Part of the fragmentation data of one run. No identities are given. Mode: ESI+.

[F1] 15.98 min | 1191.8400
peaks = [
    (1173.353,287),
    (1172.293,616),
    (1171.595,1267),
    (1154.008,219),
    (1061.216,10000),
    (1060.489,4490),
    (1059.402,497),
    (1058.545,352),
    (1043.965,1759),
    (1043.048,1276),
    (1042.057,416),
    (899.752,1656),
    (898.526,688),
    (882.358,2054),
    (881.470,2046),
    (880.343,1053),
    (864.687,327),
    (862.282,305),
    (811.150,217),
    (810.026,343),
    (686.063,277)
]

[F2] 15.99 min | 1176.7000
peaks = [
    (1158.203,434),
    (1157.276,492),
    (1131.716,1377),
    (1130.839,522),
    (1046.182,10000),
    (1045.243,2644),
    (1044.303,464),
    (1029.332,771),
    (1028.443,4546),
    (1027.838,563),
    (1027.218,1193),
    (915.857,356),
    (885.108,999),
    (884.028,389),
    (867.934,1469),
    (867.017,2366),
    (866.070,1437),
    (849.950,803),
    (848.177,316),
    (795.733,551),
    (794.784,305),
    (555.445,369)
]

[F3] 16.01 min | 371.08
peaks = [
    (352.074,340),
    (335.151,1190),
    (334.013,426),
    (333.070,10000),
    (332.353,1027),
    (315.324,356),
    (220.969,889)
]

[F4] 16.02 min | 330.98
peaks = [
    (326.157,1724),
    (316.053,372),
    (312.295,10000),
    (297.040,502),
    (295.319,655),
    (286.287,332),
    (285.355,281),
    (270.977,1384),
    (259.009,251),
    (252.848,1574),
    (198.947,634),
    (196.992,1652),
    (183.109,337),
    (161.954,524),
    (149.007,386),
    (138.053,440),
    (105.988,548),
    (101.890,208)
]

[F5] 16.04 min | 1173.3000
peaks = [
    (1155.032,3052),
    (1127.350,874),
    (1113.991,1165),
    (1112.990,1114),
    (1108.545,1678),
    (1100.924,1522),
    (1086.143,1320),
    (1082.532,1578),
    (1045.020,1526),
    (1043.681,2285),
    (1042.872,10000),
    (1040.319,927),
    (1027.624,2769),
    (1026.989,2939),
    (1025.053,5825),
    (994.409,2920),
    (892.836,1276),
    (881.841,2208),
    (864.050,815),
    (811.209,1171),
    (693.190,1190),
    (492.132,1011)
]

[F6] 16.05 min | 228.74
peaks = [
    (220.013,809),
    (214.253,1810),
    (211.264,4147),
    (183.186,925),
    (168.043,633),
    (155.004,1950),
    (151.002,10000),
    (146.145,1824),
    (130.090,708),
    (105.053,2018),
    (87.894,1284)
]

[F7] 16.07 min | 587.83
peaks = [
    (569.942,6079),
    (569.100,10000),
    (559.751,3896),
    (555.966,1301),
    (553.289,2573),
    (550.744,2605),
    (549.266,1035),
    (542.667,2793),
    (529.229,2522),
    (526.747,2527),
    (515.622,1146),
    (459.234,3386),
    (445.925,2620),
    (444.248,1704),
    (427.412,5225),
    (414.703,1659),
    (403.021,1735),
    (387.128,939),
    (380.102,3230),
    (375.397,1936),
    (343.671,930),
    (316.023,3276)
]

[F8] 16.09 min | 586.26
peaks = [
    (568.276,10000),
    (567.432,4424),
    (564.668,2654),
    (558.554,897),
    (554.088,718),
    (540.354,1628),
    (539.746,1763),
    (530.907,1212),
    (528.254,957),
    (526.405,1445),
    (525.273,1065),
    (514.656,961),
    (470.787,924),
    (442.805,1589),
    (420.366,788),
    (411.023,1135),
    (367.178,864),
    (317.824,905),
    (309.272,823),
    (275.109,709),
    (233.113,842),
    (219.076,1030)
]

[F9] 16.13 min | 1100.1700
peaks = [
    (1082.003,3728),
    (1055.997,5449),
    (1055.151,10000),
    (1054.193,3079),
    (1037.383,2898),
    (999.590,2059),
    (981.516,1577),
    (909.508,4419),
    (895.237,1240),
    (868.557,1814),
    (837.001,1270),
    (781.065,1415),
    (770.344,2117),
    (754.436,1765),
    (750.390,2827),
    (698.464,1407),
    (679.517,5781),
    (564.815,1814),
    (549.260,1768),
    (513.392,2515),
    (511.464,2446),
    (479.113,1096)
]

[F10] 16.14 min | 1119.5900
peaks = [
    (1101.612,7744),
    (1100.581,8862),
    (1099.857,7065),
    (1079.964,2363),
    (1074.144,8413),
    (1067.191,4094),
    (978.446,10000),
    (976.430,5469),
    (973.511,7168),
    (972.046,4871),
    (940.431,3374),
    (918.745,5303),
    (914.202,3555),
    (860.451,6299),
    (859.631,7900),
    (858.815,8589),
    (857.389,2487),
    (842.353,6113),
    (656.773,4492),
    (513.207,3992),
    (445.133,5229),
    (392.675,1791)
]

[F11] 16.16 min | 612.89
peaks = [
    (549.799,242),
    (548.886,888),
    (548.075,10000),
    (534.157,248)
]

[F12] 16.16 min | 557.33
peaks = [
    (539.197,10000),
    (538.341,3059),
    (529.423,1243),
    (521.039,5107),
    (511.561,3879),
    (497.433,2952),
    (486.796,1241),
    (475.040,1876),
    (445.339,2136),
    (442.192,5278),
    (440.700,4846),
    (428.387,1242),
    (413.327,2046),
    (408.117,3748),
    (405.434,1560),
    (361.874,1692),
    (346.205,4480),
    (344.290,1252),
    (281.324,1554),
    (247.282,1948),
    (245.755,2245),
    (178.045,1111)
]

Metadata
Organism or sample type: Okeania lorea
Instrument: LTQ Advantage Max spectrometer
Study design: Cyanobacterial samples identified as Okeania lorea were analysed by LC-MS/MS for GNPS molecular networking.
Method: LTQ Advantage Max
Data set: Cyanobacteria, Okeania lorea
